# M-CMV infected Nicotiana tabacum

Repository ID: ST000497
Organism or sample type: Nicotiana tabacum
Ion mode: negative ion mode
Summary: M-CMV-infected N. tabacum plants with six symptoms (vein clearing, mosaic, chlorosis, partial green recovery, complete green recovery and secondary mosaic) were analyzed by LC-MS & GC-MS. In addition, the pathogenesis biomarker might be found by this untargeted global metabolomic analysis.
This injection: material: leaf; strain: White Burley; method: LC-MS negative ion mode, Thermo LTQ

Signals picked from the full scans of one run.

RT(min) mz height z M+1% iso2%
5.86 431.4 2.4e3 - - -
5.86 425.6 1.9e3 - - -
5.86 610.9 1.6e3 - - -
5.86 623.9 1.5e3 - - -
5.86 965.6 1.4e3 - - -
5.86 757.6 1.4e3 - - -
5.86 249.3 1.4e3 - - -
5.86 339.5 3.1e3 - - -
5.86 355.0 2.8e3 - - -
5.86 913.2 2.6e3 - - -
5.86 214.3 1.3e3 - - -
5.86 407.7 1.2e3 - - -
5.87 327.4 2.9e3 - - -
5.87 419.6 2.5e3 - - -
5.87 134.1 2.3e3 - - -
5.87 527.6 2.0e3 - - -
5.87 393.3 1.3e3 - - -
5.87 191.2 1.2e3 - - -
5.87 554.6 7.5e2 - - -
5.88 787.6 4.3e3 - - -
5.88 971.7 3.2e3 - - -
5.88 810.3 2.5e3 - - -
5.88 189.1 1.9e3 - - -
5.88 605.8 1.9e3 - - -
5.88 563.8 1.3e3 - - -
5.88 930.6 1.3e3 - - -
5.88 270.4 1.1e3 - - -
5.88 539.6 7.7e2 - - -
5.89 856.3 3.4e3 - - -
5.89 954.6 2.3e3 - - -
5.89 783.5 1.7e3 - - -
5.89 496.6 1.1e3 - - -
5.89 770.6 8.9e2 - - -
5.89 383.6 4.1e3 - - -
5.89 665.6 3.8e3 - - -
5.89 729.9 2.4e3 - - -
5.89 282.5 2.2e3 - - -
5.89 371.5 2.0e3 - - -
5.89 987.7 9.5e2 - - -
5.89 881.8 8.9e2 - - -
5.89 529.8 8.7e2 - - -
5.89 222.2 8.0e2 - - -
5.90 736.8 4.0e3 - - -
5.90 759.0 3.9e3 - - -
5.90 969.4 3.9e3 1 85 -
5.90 808.3 3.8e3 - - -
5.90 710.9 3.4e3 - - -
5.90 842.6 3.1e3 - - -
5.90 604.7 2.5e3 - - -
5.90 858.2 2.4e3 - - -
5.90 860.4 1.5e3 - - -
5.90 197.2 1.5e3 - - -
5.90 755.5 1.3e3 - - -
5.90 610.7 1.1e3 - - -
5.90 811.3 1.0e3 - - -
5.90 917.5 9.0e2 - - -
5.90 740.9 8.5e2 - - -
5.91 943.5 3.2e3 - - -
5.91 374.5 2.8e3 - - -
5.91 278.7 2.8e3 - - -
5.91 822.7 2.4e3 - - -
5.91 556.2 2.4e3 - - -
5.91 858.7 1.9e3 - - -
5.91 865.6 1.8e3 - - -
5.91 294.3 1.8e3 - - -
5.91 148.1 1.8e3 - - -
5.91 849.7 1.3e3 - - -
5.91 462.6 9.2e2 - - -
5.92 356.9 3.6e3 - - -
5.92 725.7 3.2e3 - - -
5.92 768.6 2.1e3 - - -
5.92 861.5 1.8e3 - - -
5.92 557.3 1.5e3 - - -
5.92 392.9 1.1e3 - - -
5.92 631.9 1.1e3 - - -
5.92 487.6 9.4e2 - - -
5.92 396.3 4.2e3 - - -
5.92 535.6 2.1e3 - - -
5.92 809.7 1.6e3 - - -
5.93 776.8 3.9e3 - - -
5.93 794.7 2.9e3 - - -
5.93 679.7 2.5e3 - - -
5.93 705.8 1.9e3 - - -
5.93 825.7 1.8e3 - - -
5.93 352.5 1.8e3 - - -
5.93 351.4 1.6e3 - - -
5.93 644.1 1.6e3 - - -
5.93 635.0 1.5e3 - - -
5.93 932.6 1.4e3 - - -
5.93 880.9 1.4e3 - - -
5.93 890.2 1.2e3 - - -
5.93 416.4 8.6e2 - - -
5.94 437.6 4.2e3 1 45 29
5.94 773.0 3.5e3 - - -
5.94 494.6 3.3e3 - - -
5.94 699.7 3.1e3 1 49 -
5.94 338.9 2.5e3 - - -
5.94 737.8 1.7e3 - - -
5.94 738.8 1.6e3 1 75 -
5.94 309.4 1.4e3 - - -
5.94 769.8 1.3e3 - - -
5.95 943.2 2.9e3 - - -
5.95 229.1 2.2e3 - - -
5.95 271.3 1.7e3 - - -
5.95 407.3 1.6e3 - - -
5.95 676.9 1.4e3 - - -
5.95 335.5 1.1e3 - - -
5.95 798.9 1.1e3 - - -
5.95 814.1 7.7e2 - - -
5.95 539.7 6.2e2 - - -
5.95 329.1 3.6e3 - - -
5.95 389.1 2.6e3 - - -
5.95 766.6 2.5e3 - - -
5.95 900.6 2.3e3 - - -
5.95 371.0 1.9e3 - - -
5.95 505.5 1.6e3 - - -
5.95 535.3 1.5e3 - - -
5.95 506.6 1.2e3 - - -
5.95 264.4 1.1e3 - - -
5.96 562.8 3.4e3 1 43 -
5.96 806.8 2.4e3 - - -
5.96 581.6 2.0e3 - - -
5.96 160.2 1.4e3 - - -
5.96 434.5 1.2e3 - - -
5.96 958.8 1.1e3 - - -
5.96 328.7 8.0e2 - - -
5.97 788.9 3.2e3 - - -
5.97 701.8 2.6e3 - - -
5.97 547.6 1.6e3 - - -
5.97 631.0 1.6e3 - - -
5.97 934.4 1.4e3 - - -
5.97 674.7 1.4e3 - - -
5.97 228.8 1.3e3 - - -
5.98 541.6 2.6e3 - - -
5.98 947.5 1.4e3 - - -
5.98 128.1 1.4e3 - - -
5.98 613.5 1.2e3 - - -
5.98 399.6 8.6e2 - - -
5.98 237.2 8.3e2 - - -
5.98 866.8 6.3e2 - - -
5.98 807.2 4.2e3 1 38 -
5.98 803.7 3.4e3 - - -
5.98 474.7 2.1e3 - - -
5.98 728.9 1.6e3 - - -
5.98 681.6 1.3e3 - - -
5.98 582.6 1.3e3 - - -
5.98 643.5 1.3e3 - - -
5.98 462.6 1.3e3 1 44 -
5.98 267.3 1.0e3 - - -
5.98 142.1 5.0e2 - - -
5.99 106.3 3.2e3 - - -
5.99 860.9 2.4e3 - - -
5.99 936.5 2.4e3 - - -
5.99 967.3 2.3e3 1 83 -
5.99 794.8 2.3e3 - - -
5.99 853.6 2.0e3 - - -
5.99 825.0 1.5e3 - - -
5.99 596.5 1.4e3 - - -
5.99 407.6 1.4e3 - - -
5.99 597.6 1.4e3 - - -
5.99 685.5 1.3e3 - - -
5.99 608.5 1.2e3 - - -
5.99 392.4 1.0e3 - - -
5.99 971.6 9.8e2 - - -
5.99 881.9 8.1e2 - - -
5.99 962.0 5.5e2 - - -
6.00 315.2 2.2e3 - - -
6.00 144.3 2.1e3 - - -
6.00 823.7 1.7e3 - - -
6.00 919.6 1.7e3 - - -
6.00 951.1 1.3e3 - - -
6.00 361.4 1.2e3 - - -
6.00 225.1 1.1e3 - - -
6.00 978.9 1.0e3 - - -
6.00 221.2 7.9e2 - - -
6.00 571.7 7.3e2 - - -
6.00 154.1 6.5e2 - - -
6.00 431.5 2.5e3 - - -
6.00 699.5 2.2e3 - - -
6.00 957.5 2.0e3 - - -
6.00 352.5 1.7e3 - - -
6.00 188.2 1.5e3 - - -
6.00 451.5 1.5e3 - - -
6.00 953.0 1.4e3 - - -
6.00 844.5 1.2e3 - - -
6.00 689.6 1.2e3 - - -
6.00 428.9 1.2e3 - - -
6.00 880.4 1.0e3 - - -
6.00 917.8 8.3e2 - - -
6.00 478.7 7.2e2 - - -
6.01 669.5 4.2e3 - - -
6.01 371.4 2.5e3 - - -
6.01 409.6 2.3e3 - - -
6.01 737.7 1.4e3 - - -
6.01 787.1 1.2e3 - - -
6.01 633.4 1.1e3 - - -
6.01 233.2 1.0e3 - - -
6.01 812.8 8.1e2 - - -
6.01 607.5 7.7e2 - - -
6.02 929.5 2.2e3 1 71 -
6.02 705.9 1.8e3 1 39 -
6.02 824.5 1.6e3 - - -
6.02 902.8 1.2e3 - - -
6.02 678.8 1.1e3 - - -
6.02 259.3 7.5e2 - - -
6.03 350.7 4.1e3 - - -
6.03 746.5 3.8e3 - - -
6.03 659.0 3.8e3 - - -
6.03 914.6 2.7e3 - - -
6.03 804.8 2.3e3 - - -
6.03 349.6 1.8e3 - - -
6.03 520.7 1.7e3 - - -
6.03 675.9 1.5e3 - - -
6.03 688.6 1.5e3 - - -
6.03 684.7 1.1e3 - - -
6.03 604.9 1.0e3 - - -
6.03 550.8 6.1e2 - - -
6.04 670.6 2.0e3 - - -
6.04 177.1 1.9e3 - - -
6.04 894.9 1.7e3 - - -
6.04 808.8 1.2e3 - - -
6.04 307.4 1.1e3 - - -
6.04 871.6 9.2e2 - - -
6.04 625.5 1.6e3 - - -
6.04 341.5 1.1e3 - - -
6.04 416.4 1.1e3 - - -
6.04 369.6 1.1e3 - - -
6.04 611.2 1.1e3 - - -
6.04 230.1 8.8e2 - - -
6.05 726.8 3.4e3 - - -
6.05 729.9 3.0e3 - - -
6.05 599.4 2.5e3 - - -
6.05 243.1 1.9e3 - - -
6.05 755.7 1.8e3 - - -
6.05 757.6 1.7e3 - - -
6.05 687.8 1.3e3 - - -
6.05 411.6 1.2e3 - - -
6.05 987.9 9.7e2 - - -
6.06 393.3 2.7e3 - - -
6.06 928.7 2.1e3 - - -
6.06 921.2 1.8e3 - - -
6.06 424.6 1.7e3 - - -
6.06 639.7 1.7e3 - - -
6.06 563.7 1.6e3 - - -
6.06 577.5 1.6e3 - - -
6.06 585.7 1.5e3 - - -
6.06 966.3 1.1e3 - - -
6.06 494.6 9.4e2 - - -
6.06 385.3 7.1e2 - - -
6.06 922.2 3.6e3 - - -
6.06 401.2 3.5e3 - - -
6.06 702.7 1.9e3 - - -
6.06 415.3 1.8e3 - - -
6.06 889.8 1.7e3 - - -
6.06 198.2 1.6e3 - - -
6.06 190.2 1.6e3 - - -
6.06 425.5 1.6e3 - - -
6.06 983.5 1.5e3 1 88 -
6.06 897.0 1.1e3 - - -
6.06 672.8 1.1e3 - - -
6.06 421.5 8.3e2 - - -
6.07 899.5 1.8e3 - - -
6.07 535.6 1.6e3 - - -
6.07 452.6 1.6e3 - - -
6.07 970.6 1.6e3 - - -
6.07 855.5 1.1e3 1 87 -
6.07 441.5 1.1e3 - - -
6.07 994.7 1.0e3 - - -
6.07 587.4 1.0e3 - - -
6.07 952.1 9.8e2 - - -
6.07 384.7 6.5e2 - - -
6.08 853.6 4.0e3 - - -
6.08 837.3 3.4e3 - - -
6.08 485.3 2.3e3 - - -
6.08 85.0 1.7e3 - - -
6.08 132.1 8.2e2 - - -
6.08 868.5 6.9e2 - - -
6.09 954.0 2.6e3 - - -
6.09 857.7 2.1e3 - - -
6.09 671.7 1.5e3 - - -
6.09 769.6 1.4e3 - - -
6.09 985.8 1.3e3 - - -
6.09 589.5 6.1e2 - - -
6.09 912.7 4.6e3 - - -
6.09 400.5 1.8e3 - - -
6.09 479.6 1.7e3 - - -
6.09 465.6 1.1e3 - - -
6.09 900.3 1.0e3 - - -
6.09 215.2 9.7e2 - - -
6.09 303.4 7.5e2 - - -
6.10 113.0 4.1e3 - - -
6.10 942.6 3.1e3 - - -
6.10 898.9 2.7e3 - - -
6.10 951.4 2.4e3 - - -
6.10 727.8 2.3e3 - - -
6.10 364.6 2.0e3 - - -
6.10 954.6 1.9e3 - - -
6.10 689.7 1.3e3 - - -
6.10 624.8 1.2e3 - - -
6.10 839.5 1.2e3 - - -
6.10 126.1 5.6e2 - - -
6.11 409.6 3.1e3 - - -
6.11 270.6 1.8e3 - - -
6.11 354.6 1.4e3 - - -
6.11 988.5 1.3e3 - - -
6.11 313.4 1.3e3 - - -
6.11 771.7 1.3e3 - - -
6.11 545.7 9.8e2 - - -
6.11 992.7 8.0e2 - - -
6.11 191.2 8.0e2 - - -
6.11 852.0 6.9e2 - - -
6.11 438.5 6.4e2 - - -
6.12 751.2 2.5e3 - - -
6.12 392.6 1.7e3 - - -
6.12 443.4 1.5e3 - - -
6.12 365.5 1.1e3 - - -
6.12 966.7 9.1e2 - - -
6.12 547.6 7.3e2 - - -
6.12 242.4 4.0e3 - - -
6.12 367.5 3.8e3 - - -
6.12 182.2 1.8e3 - - -
6.12 956.0 1.8e3 - - -
6.12 114.1 1.4e3 - - -
6.12 449.6 1.3e3 - - -
6.12 878.6 9.6e2 - - -
6.12 120.0 9.1e2 - - -
6.12 549.7 6.9e2 - - -
6.13 595.5 2.7e3 - - -
6.13 88.1 1.9e3 - - -
6.13 410.5 1.3e3 - - -
6.13 201.2 1.3e3 - - -
6.13 651.1 1.2e3 - - -
6.13 752.5 1.2e3 - - -
6.13 207.1 1.1e3 - - -
6.13 195.2 8.6e2 - - -
6.13 977.3 8.1e2 - - -
6.14 787.7 4.1e3 - - -
6.14 846.7 3.4e3 - - -
6.14 337.5 2.9e3 - - -
6.14 861.0 2.4e3 - - -
6.14 642.8 2.0e3 1 55 -
6.14 799.7 1.4e3 - - -
6.14 523.5 1.4e3 - - -
6.14 228.4 1.4e3 - - -
6.14 676.8 1.3e3 - - -
6.14 958.6 1.3e3 - - -
6.14 675.7 1.3e3 - - -
6.14 893.7 1.2e3 - - -
6.14 952.4 1.2e3 - - -
6.14 657.6 1.1e3 - - -
6.14 407.9 1.1e3 - - -
6.14 597.7 1.1e3 - - -
6.14 737.7 9.9e2 - - -
6.14 326.5 9.5e2 - - -
6.14 456.7 8.6e2 - - -
6.14 866.7 7.5e2 - - -
6.15 891.5 4.3e3 - - -
6.15 134.1 2.5e3 - - -
6.15 681.6 2.5e3 - - -
6.15 797.7 2.2e3 - - -
6.15 397.6 2.0e3 - - -
6.15 506.6 1.4e3 - - -
6.15 917.6 1.1e3 - - -
6.15 368.5 8.4e2 - - -
6.15 869.8 2.6e3 - - -
6.15 744.9 2.3e3 - - -
6.15 794.8 2.0e3 - - -
6.15 654.7 2.0e3 - - -
6.15 867.1 1.8e3 - - -
6.15 967.2 1.5e3 - - -
6.15 978.7 1.3e3 - - -
6.15 680.7 1.3e3 - - -
6.15 971.5 1.3e3 - - -
6.15 734.9 1.3e3 - - -
6.15 879.7 1.1e3 - - -
6.15 878.8 9.9e2 - - -
6.15 962.2 9.8e2 - - -
6.15 170.1 9.6e2 - - -
6.15 521.6 9.4e2 - - -
6.15 919.7 8.9e2 - - -
6.15 160.1 7.7e2 - - -
6.15 725.8 7.6e2 - - -
6.15 429.1 7.3e2 - - -
6.16 682.9 3.6e3 - - -
6.16 635.1 2.7e3 1 59 -
6.16 857.2 2.5e3 - - -
6.16 106.2 2.3e3 - - -
6.16 859.6 2.3e3 - - -
6.16 829.7 2.0e3 - - -
6.16 953.6 2.0e3 - - -
6.16 965.1 1.6e3 - - -
6.16 655.6 1.6e3 - - -
6.16 399.1 1.5e3 - - -
6.16 902.4 1.4e3 - - -
6.16 656.7 1.3e3 - - -
6.16 987.9 1.2e3 - - -
6.16 691.5 1.2e3 - - -
6.16 225.1 1.1e3 - - -
6.16 997.6 1.1e3 - - -
6.16 411.6 1.0e3 - - -
